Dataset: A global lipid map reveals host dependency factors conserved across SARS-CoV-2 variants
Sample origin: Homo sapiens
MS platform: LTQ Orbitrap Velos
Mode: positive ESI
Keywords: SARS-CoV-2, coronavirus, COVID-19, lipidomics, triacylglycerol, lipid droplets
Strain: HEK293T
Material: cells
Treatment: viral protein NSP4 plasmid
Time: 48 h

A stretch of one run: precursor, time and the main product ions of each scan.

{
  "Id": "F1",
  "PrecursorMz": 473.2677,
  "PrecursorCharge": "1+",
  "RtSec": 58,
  "MZ": [134.9458, 163.0306, 209.0569, 242.1190, 297.0998, 327.0764, 331.0536, 357.2825, 375.2510, 381.1378, 388.0807, 389.0803, 405.0143, 413.2589, 417.1266, 431.4656, 437.3488, 456.4716],
  "I": [18, 11, 21, 38, 27, 29, 28, 54, 49, 43, 17, 40, 4, 15, 87, 77, 17, 100]
}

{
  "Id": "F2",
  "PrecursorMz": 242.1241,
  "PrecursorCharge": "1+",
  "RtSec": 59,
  "MZ": [59.0676, 110.9949, 142.1614, 147.1622, 156.9494, 168.0971, 173.0828, 181.9646, 183.9883, 206.1365, 210.9796, 225.1969],
  "I": [7, 25, 50, 7, 5, 16, 6, 9, 10, 35, 47, 100]
}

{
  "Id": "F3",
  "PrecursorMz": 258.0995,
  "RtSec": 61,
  "MZ": [94.9267, 99.0347, 153.9568, 236.1306, 258.0978],
  "I": [2, 2, 2, 2, 100]
}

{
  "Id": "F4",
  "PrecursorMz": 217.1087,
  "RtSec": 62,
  "MZ": [69.0866, 89.0896, 100.9980, 111.0665, 143.1683, 155.0627, 173.0385, 199.1922],
  "I": [6, 4, 6, 10, 2, 45, 79, 100]
}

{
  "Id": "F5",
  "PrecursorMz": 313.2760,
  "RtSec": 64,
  "MZ": [100.0128, 113.1169, 117.0569, 157.9701, 160.0854, 213.9652, 221.9474, 241.9433, 257.2474, 285.2664, 313.2766],
  "I": [5, 5, 5, 5, 9, 6, 5, 5, 11, 5, 100]
}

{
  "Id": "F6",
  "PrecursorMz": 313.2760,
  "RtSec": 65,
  "MZ": [67.0770, 91.1082, 123.0734, 137.1183, 142.1722, 149.1172, 151.0927, 181.2117, 195.1948, 197.1384, 201.1494, 205.0438, 227.1735, 229.2449, 239.2402, 249.2880, 253.2566, 295.2431],
  "I": [10, 20, 25, 18, 13, 16, 11, 11, 12, 13, 13, 100, 9, 11, 89, 10, 9, 41]
}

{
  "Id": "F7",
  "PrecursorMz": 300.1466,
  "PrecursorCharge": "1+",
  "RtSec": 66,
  "MZ": [159.0461, 160.1247, 213.0714, 236.7343, 265.2777, 280.2592, 282.3124],
  "I": [6, 7, 15, 3, 17, 21, 100]
}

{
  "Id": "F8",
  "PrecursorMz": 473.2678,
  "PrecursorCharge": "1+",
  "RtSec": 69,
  "MZ": [207.0559, 306.2155, 311.2689, 355.0514, 357.1232, 385.1879, 387.9469, 391.0795, 391.8699, 399.7044, 402.1788, 405.0677, 417.2036, 438.3806, 450.3157, 454.0667, 456.3515, 463.8739],
  "I": [24, 18, 69, 12, 63, 7, 23, 100, 30, 18, 8, 22, 61, 37, 86, 12, 82, 34]
}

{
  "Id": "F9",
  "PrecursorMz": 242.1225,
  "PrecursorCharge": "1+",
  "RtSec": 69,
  "MZ": [71.9473, 80.9401, 111.0639, 150.1417, 156.1964, 181.8903, 196.2497, 201.1900, 207.1750, 224.1747, 225.1262],
  "I": [7, 11, 9, 19, 18, 2, 6, 18, 50, 33, 100]
}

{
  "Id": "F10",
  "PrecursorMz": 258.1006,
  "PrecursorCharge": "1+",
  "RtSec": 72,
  "MZ": [98.1071, 258.0976],
  "I": [2, 100]
}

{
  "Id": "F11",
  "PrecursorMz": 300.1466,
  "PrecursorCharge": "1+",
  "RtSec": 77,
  "MZ": [94.0465, 95.1212, 97.0355, 125.1382, 129.1729, 202.1712, 215.2270, 225.2820, 242.2726, 254.2807, 256.3098, 268.3157, 269.3154, 283.3559],
  "I": [29, 9, 8, 11, 9, 32, 2, 3, 13, 17, 7, 45, 29, 100]
}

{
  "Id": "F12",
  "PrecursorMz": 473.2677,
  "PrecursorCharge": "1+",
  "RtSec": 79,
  "MZ": [188.9906, 195.0894, 212.9960, 295.0657, 317.1417, 325.1924, 369.7547, 375.2688, 384.4157, 388.0882, 391.0284, 411.9637, 413.4105, 415.2128, 417.3275, 438.3173, 455.4477, 456.2958],
  "I": [22, 8, 25, 23, 16, 20, 7, 27, 18, 15, 35, 18, 100, 47, 58, 41, 44, 50]
}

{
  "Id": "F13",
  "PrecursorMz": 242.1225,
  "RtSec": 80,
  "MZ": [105.8511, 149.0396, 156.1705, 214.2477, 223.1977, 225.2655],
  "I": [3, 31, 22, 40, 27, 100]
}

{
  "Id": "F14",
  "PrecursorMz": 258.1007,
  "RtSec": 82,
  "MZ": [91.0629, 116.9612, 126.8469, 179.1156, 194.8963, 258.0975],
  "I": [2, 2, 2, 2, 2, 100]
}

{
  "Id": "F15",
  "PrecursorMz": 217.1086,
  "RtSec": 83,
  "MZ": [121.1544, 125.1363, 129.1521, 155.1782, 173.1542, 199.2369],
  "I": [12, 2, 6, 100, 100, 66]
}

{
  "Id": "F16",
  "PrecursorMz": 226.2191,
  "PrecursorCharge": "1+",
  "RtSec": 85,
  "MZ": [72.0679, 100.0566, 104.9451, 136.1613, 152.1015, 190.1469, 193.1686, 208.1838, 209.2622],
  "I": [23, 74, 26, 22, 11, 26, 44, 100, 89]
}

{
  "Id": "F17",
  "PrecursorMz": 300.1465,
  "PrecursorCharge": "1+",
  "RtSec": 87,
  "MZ": [71.0932, 80.9917, 137.0970, 138.1652, 199.2414, 208.1804, 238.9179, 241.1380, 243.2351, 244.0143, 264.2109, 268.2972, 272.2027, 282.3340, 283.2754],
  "I": [7, 4, 19, 3, 10, 18, 4, 5, 9, 7, 4, 69, 10, 38, 100]
}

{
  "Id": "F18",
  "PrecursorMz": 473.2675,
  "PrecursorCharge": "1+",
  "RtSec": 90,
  "MZ": [135.0474, 165.0117, 247.2570, 295.2674, 301.0035, 315.2131, 330.9752, 341.1449, 357.3918, 389.2158, 397.1146, 400.3716, 413.0229, 415.3545, 428.9840, 436.4866, 455.4504, 456.4097],
  "I": [30, 31, 40, 26, 42, 33, 45, 38, 100, 35, 18, 58, 100, 46, 21, 28, 47, 48]
}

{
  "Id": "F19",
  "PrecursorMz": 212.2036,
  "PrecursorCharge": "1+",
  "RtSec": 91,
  "MZ": [136.0980, 139.0419, 150.1970, 153.1732, 194.2504, 195.1229],
  "I": [23, 8, 6, 14, 20, 100]
}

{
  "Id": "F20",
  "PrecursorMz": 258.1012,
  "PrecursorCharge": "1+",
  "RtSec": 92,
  "MZ": [108.0455, 109.9615, 110.9541, 113.0548, 160.8183, 199.0890, 213.2540, 229.8200],
  "I": [80, 77, 81, 100, 81, 98, 86, 83]
}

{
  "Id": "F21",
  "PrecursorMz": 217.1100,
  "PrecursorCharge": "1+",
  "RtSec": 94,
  "MZ": [89.0709, 101.0076, 111.0926, 125.1155, 155.1227, 158.0126, 173.2116, 175.9286, 184.1596, 199.1246, 200.0885],
  "I": [2, 5, 7, 6, 87, 5, 76, 7, 4, 100, 12]
}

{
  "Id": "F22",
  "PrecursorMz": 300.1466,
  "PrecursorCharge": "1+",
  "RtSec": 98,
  "MZ": [106.1012, 108.0632, 137.1327, 226.2371, 227.2599, 241.2969, 259.0790, 268.2667, 281.7147, 282.3188, 283.3376],
  "I": [6, 6, 18, 16, 16, 12, 7, 22, 4, 77, 100]
}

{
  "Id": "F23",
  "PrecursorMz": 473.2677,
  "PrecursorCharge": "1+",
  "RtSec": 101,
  "MZ": [197.0822, 209.2175, 211.1417, 241.1567, 251.2375, 284.9163, 302.9426, 339.3515, 354.9006, 359.4225, 375.0813, 391.1344, 412.9747, 415.3398, 428.9865, 437.0612, 455.1773, 456.2640],
  "I": [16, 11, 37, 8, 10, 25, 30, 10, 15, 25, 23, 85, 28, 83, 12, 34, 100, 39]
}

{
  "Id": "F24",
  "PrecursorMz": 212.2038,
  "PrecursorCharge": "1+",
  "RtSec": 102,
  "MZ": [126.1212, 136.1332, 152.1261, 153.1176, 166.0018, 178.1232, 179.2062, 180.2211, 194.1800, 195.2183],
  "I": [11, 16, 100, 26, 23, 4, 63, 4, 33, 63]
}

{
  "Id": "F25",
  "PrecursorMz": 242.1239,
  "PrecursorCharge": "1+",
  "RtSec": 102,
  "MZ": [80.9852, 127.0424, 142.1173, 150.1210, 182.0810, 207.1917, 224.2733, 225.1481],
  "I": [3, 6, 38, 4, 30, 11, 100, 78]
}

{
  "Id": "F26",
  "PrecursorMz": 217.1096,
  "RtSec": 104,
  "MZ": [111.0426, 129.0533, 149.1280, 155.0901, 173.1449, 199.1232],
  "I": [4, 14, 5, 100, 85, 86]
}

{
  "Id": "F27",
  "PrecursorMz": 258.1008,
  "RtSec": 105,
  "MZ": [100.0155, 135.9819, 193.9781, 195.0736, 202.9474, 248.8769, 258.0974],
  "I": [2, 2, 2, 2, 2, 2, 100]
}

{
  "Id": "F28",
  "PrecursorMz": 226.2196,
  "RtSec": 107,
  "MZ": [59.9201, 85.0793, 98.0991, 137.0495, 149.1183, 150.1762, 152.1937, 183.9378, 198.2153, 208.1442, 209.1131],
  "I": [11, 6, 8, 8, 6, 100, 38, 65, 26, 93, 36]
}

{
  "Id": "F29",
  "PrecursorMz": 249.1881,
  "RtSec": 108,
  "MZ": [118.1140, 133.1389, 161.1089, 175.1856, 176.2268, 189.0245, 193.1535, 203.2529, 231.2611],
  "I": [9, 23, 100, 12, 97, 13, 15, 11, 18]
}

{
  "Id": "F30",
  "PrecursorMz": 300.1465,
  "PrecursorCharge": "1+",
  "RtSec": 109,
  "MZ": [177.1318, 222.1795, 225.1735, 226.2179, 232.2020, 237.9414, 243.2376, 247.3053, 266.1686, 268.2984, 281.3044, 282.2393, 283.2635, 291.2617],
  "I": [10, 5, 9, 16, 4, 6, 2, 10, 8, 21, 2, 100, 81, 24]
}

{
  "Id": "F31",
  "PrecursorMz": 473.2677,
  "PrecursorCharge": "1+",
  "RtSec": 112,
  "MZ": [193.1191, 207.1837, 218.1445, 255.1913, 263.0826, 283.2520, 317.3340, 354.9656, 385.2837, 386.3639, 388.9156, 390.1548, 391.3640, 399.0815, 412.9531, 438.4164, 454.7194, 455.3520],
  "I": [51, 24, 37, 24, 15, 52, 28, 24, 25, 22, 38, 19, 35, 29, 45, 17, 100, 18]
}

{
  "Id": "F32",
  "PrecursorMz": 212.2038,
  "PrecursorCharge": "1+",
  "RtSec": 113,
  "MZ": [99.1251, 112.1002, 114.0936, 121.9953, 123.1297, 124.0540, 127.0916, 150.0941, 152.0189, 153.1916, 180.1904, 194.8491],
  "I": [22, 16, 21, 26, 18, 13, 7, 44, 100, 31, 15, 100]
}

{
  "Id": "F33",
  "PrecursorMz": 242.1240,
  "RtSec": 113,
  "MZ": [108.1215, 124.1016, 146.0676, 150.0860, 206.9968, 224.2104, 226.0617],
  "I": [13, 28, 50, 7, 56, 100, 25]
}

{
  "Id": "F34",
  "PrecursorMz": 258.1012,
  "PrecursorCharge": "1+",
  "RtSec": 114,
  "MZ": [124.8763, 139.9194, 258.0975],
  "I": [2, 2, 100]
}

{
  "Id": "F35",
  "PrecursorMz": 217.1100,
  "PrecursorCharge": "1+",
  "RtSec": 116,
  "MZ": [128.1172, 143.1864, 155.1219, 159.1825, 173.0873, 175.1041, 176.0758, 189.1639, 199.1203],
  "I": [17, 3, 81, 8, 100, 13, 15, 7, 71]
}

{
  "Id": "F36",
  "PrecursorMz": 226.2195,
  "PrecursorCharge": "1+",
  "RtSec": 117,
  "MZ": [136.1530, 152.1404, 154.1734, 166.2130, 181.0415, 193.1783, 208.1875],
  "I": [47, 35, 17, 59, 13, 20, 100]
}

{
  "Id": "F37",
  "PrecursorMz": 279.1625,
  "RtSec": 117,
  "MZ": [121.0807, 123.0656, 127.1461, 146.9860, 149.1245, 180.9968, 205.0214, 209.2050, 217.2411, 219.1380, 221.0129, 223.2765, 237.0290, 251.0333, 261.2080, 262.1423],
  "I": [9, 7, 3, 6, 27, 2, 100, 3, 6, 14, 26, 8, 7, 14, 23, 6]
}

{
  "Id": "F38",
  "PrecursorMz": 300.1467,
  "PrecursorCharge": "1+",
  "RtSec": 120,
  "MZ": [72.0826, 83.0976, 99.1338, 172.1458, 181.0222, 200.1516, 225.1261, 241.2943, 242.2814, 254.2267, 264.2012, 265.1874, 268.2699, 283.3434],
  "I": [5, 3, 5, 5, 10, 4, 7, 18, 4, 11, 12, 4, 16, 100]
}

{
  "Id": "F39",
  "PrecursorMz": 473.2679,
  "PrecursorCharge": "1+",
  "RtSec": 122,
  "MZ": [256.0144, 281.1870, 283.1354, 325.1801, 329.2180, 353.3023, 357.3439, 384.6555, 389.0092, 391.1155, 413.2267, 415.1448, 415.7518, 424.9974, 433.8533, 440.3369, 454.4417, 455.4593],
  "I": [16, 17, 23, 25, 19, 39, 18, 30, 23, 63, 25, 100, 37, 72, 80, 13, 68, 90]
}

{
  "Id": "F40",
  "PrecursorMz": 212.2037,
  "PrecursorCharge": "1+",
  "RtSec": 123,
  "MZ": [136.0112, 138.0481, 140.1334, 149.1571, 153.1683, 154.0977, 155.1046, 194.2196, 195.2101],
  "I": [28, 19, 40, 3, 43, 10, 14, 13, 100]
}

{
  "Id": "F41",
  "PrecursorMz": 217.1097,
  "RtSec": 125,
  "MZ": [129.1420, 155.1136, 156.9258, 159.0744, 173.0952, 174.1564, 199.0999],
  "I": [43, 68, 5, 13, 100, 14, 70]
}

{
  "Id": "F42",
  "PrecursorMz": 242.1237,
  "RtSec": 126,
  "MZ": [112.1163, 142.1867, 207.2138, 224.2171, 225.1590],
  "I": [5, 10, 21, 52, 100]
}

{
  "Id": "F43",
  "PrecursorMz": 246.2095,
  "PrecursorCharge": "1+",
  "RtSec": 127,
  "MZ": [105.0931, 138.1032, 164.9263, 210.1823, 228.1844],
  "I": [13, 100, 23, 5, 50]
}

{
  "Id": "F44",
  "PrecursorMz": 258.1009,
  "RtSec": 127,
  "MZ": [100.0135, 104.9503, 110.1278, 118.9427, 153.0860, 191.0351, 195.1904, 197.8980, 258.0976],
  "I": [2, 2, 2, 2, 2, 2, 2, 2, 100]
}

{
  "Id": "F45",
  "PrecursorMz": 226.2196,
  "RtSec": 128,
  "MZ": [100.1254, 122.1415, 136.1493, 137.1649, 179.9604],
  "I": [24, 17, 67, 31, 100]
}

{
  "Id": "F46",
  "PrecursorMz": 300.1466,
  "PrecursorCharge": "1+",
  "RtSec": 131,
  "MZ": [100.1178, 117.1169, 141.0862, 166.1454, 186.1808, 202.1354, 207.1446, 228.1609, 240.2663, 240.9569, 244.0286, 259.0610, 264.3221, 269.2010, 272.3196, 283.2405],
  "I": [6, 40, 46, 22, 25, 7, 49, 25, 56, 38, 7, 32, 24, 8, 37, 100]
}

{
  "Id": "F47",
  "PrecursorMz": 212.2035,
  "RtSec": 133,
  "MZ": [111.0948, 114.1163, 122.0753, 136.0566, 166.1654, 170.1781, 180.1651, 195.2006],
  "I": [11, 12, 9, 52, 3, 7, 23, 100]
}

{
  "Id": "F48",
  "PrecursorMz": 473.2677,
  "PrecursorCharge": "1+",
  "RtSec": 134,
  "MZ": [195.1088, 251.1601, 267.1862, 284.9239, 301.7637, 309.8399, 325.3834, 353.2830, 357.3006, 358.2410, 367.2674, 413.0915, 415.2918, 421.9301, 445.5226, 455.2691, 456.3802, 465.3328],
  "I": [17, 19, 23, 12, 26, 18, 24, 16, 42, 29, 17, 17, 57, 13, 23, 79, 100, 63]
}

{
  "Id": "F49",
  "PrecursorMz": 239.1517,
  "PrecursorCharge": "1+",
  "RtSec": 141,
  "MZ": [89.0904, 133.0415, 151.0432, 154.1481, 177.0974, 195.0837, 221.1918],
  "I": [41, 100, 15, 2, 34, 9, 24]
}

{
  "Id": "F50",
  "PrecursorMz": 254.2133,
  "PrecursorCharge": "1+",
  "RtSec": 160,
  "MZ": [126.0023, 139.1517, 147.0349, 150.1316, 151.9379, 173.0277, 184.1648, 187.0353, 194.1754, 195.1445, 208.1455, 209.2374, 218.2355, 221.0217, 222.2305, 226.1073, 236.2336, 237.2875],
  "I": [19, 18, 34, 14, 33, 65, 100, 45, 25, 38, 20, 49, 24, 26, 39, 23, 32, 23]
}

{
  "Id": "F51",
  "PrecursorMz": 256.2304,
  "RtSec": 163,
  "MZ": [88.1028, 98.0903, 113.0959, 114.0627, 143.1250, 174.1629, 186.2039, 187.1501, 188.0718, 196.1971, 212.1829, 227.2015, 238.2177, 239.2863, 240.2458],
  "I": [3, 8, 4, 4, 5, 5, 2, 8, 11, 7, 4, 6, 100, 19, 7]
}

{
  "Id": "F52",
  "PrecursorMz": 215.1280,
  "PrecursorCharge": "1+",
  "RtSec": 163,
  "MZ": [125.0313, 133.0387, 147.0961, 152.0870, 155.1417, 155.9789, 158.1753, 159.0668, 165.0195, 170.1823, 172.1496, 197.2025],
  "I": [6, 5, 6, 16, 10, 9, 95, 46, 6, 9, 15, 100]
}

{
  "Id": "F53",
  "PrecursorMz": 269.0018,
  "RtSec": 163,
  "MZ": [104.9929, 186.9965],
  "I": [100, 24]
}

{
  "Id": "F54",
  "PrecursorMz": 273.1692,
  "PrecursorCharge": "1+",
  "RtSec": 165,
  "MZ": [121.0414, 131.1262, 143.0743, 167.1333, 170.0759, 187.1583, 191.1009, 200.1564, 202.2567, 212.1555, 215.0746, 217.2351, 230.1629, 237.1391, 241.1551, 245.2142, 254.2733, 255.1029],
  "I": [22, 19, 74, 28, 41, 24, 24, 27, 60, 81, 30, 34, 35, 33, 88, 49, 31, 100]
}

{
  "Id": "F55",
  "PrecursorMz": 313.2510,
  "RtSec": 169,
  "MZ": [123.1347, 138.1829, 149.0598, 181.1703, 185.1634, 201.2041, 205.0149, 239.1535, 252.2322, 253.2237, 256.1659, 268.1816, 268.8155, 270.7222, 277.2417, 281.2509, 295.1334, 296.1790],
  "I": [2, 4, 5, 3, 2, 2, 7, 3, 81, 7, 5, 100, 3, 8, 3, 5, 34, 4]
}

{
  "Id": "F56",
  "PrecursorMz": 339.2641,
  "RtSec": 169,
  "MZ": [97.1023, 109.1017, 145.9417, 149.1240, 199.7914, 211.2292, 236.1610, 278.2111, 309.8600, 311.2436, 318.9954, 324.0214, 332.9722, 339.2603],
  "I": [3, 3, 2, 3, 3, 4, 2, 100, 3, 3, 4, 2, 3, 37]
}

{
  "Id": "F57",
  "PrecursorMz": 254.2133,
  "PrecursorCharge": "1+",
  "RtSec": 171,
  "MZ": [104.0407, 110.0209, 112.1230, 130.1102, 136.0333, 142.0245, 147.0879, 152.1933, 154.9388, 171.1232, 183.1873, 197.2109, 198.1591, 222.2741, 236.1624],
  "I": [4, 10, 35, 8, 4, 21, 9, 15, 9, 18, 11, 46, 8, 81, 100]
}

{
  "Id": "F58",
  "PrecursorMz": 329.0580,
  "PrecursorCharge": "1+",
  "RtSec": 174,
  "MZ": [74.9830, 174.9860, 193.0088, 219.1775, 227.0764, 237.2863, 247.1126, 251.0964, 253.0023, 255.1303, 268.2427, 269.1719, 271.2428, 287.1582, 293.2912, 297.2120, 298.2870, 311.2708],
  "I": [5, 6, 5, 5, 5, 16, 5, 24, 31, 16, 100, 7, 18, 52, 10, 19, 7, 100]
}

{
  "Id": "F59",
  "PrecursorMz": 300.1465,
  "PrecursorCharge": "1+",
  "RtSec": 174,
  "MZ": [87.9410, 104.1210, 137.1134, 147.0927, 159.0367, 222.2082, 224.1644, 226.2067, 242.1860, 247.2041, 254.2062, 258.1131, 263.2255, 264.2937, 268.2251, 280.9927, 282.2808, 283.2511],
  "I": [7, 9, 3, 4, 3, 3, 5, 9, 13, 5, 20, 7, 3, 4, 13, 18, 45, 100]
}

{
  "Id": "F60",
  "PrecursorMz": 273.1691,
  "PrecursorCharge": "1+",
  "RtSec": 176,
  "MZ": [139.1332, 143.0268, 147.0886, 153.0764, 159.1001, 161.0958, 175.1154, 177.1725, 184.0811, 205.1082, 217.2516, 228.0104, 229.0826, 241.0694, 245.1803, 246.2288, 255.2755, 256.0625],
  "I": [4, 12, 13, 9, 4, 11, 21, 6, 6, 12, 19, 12, 16, 6, 16, 6, 100, 8]
}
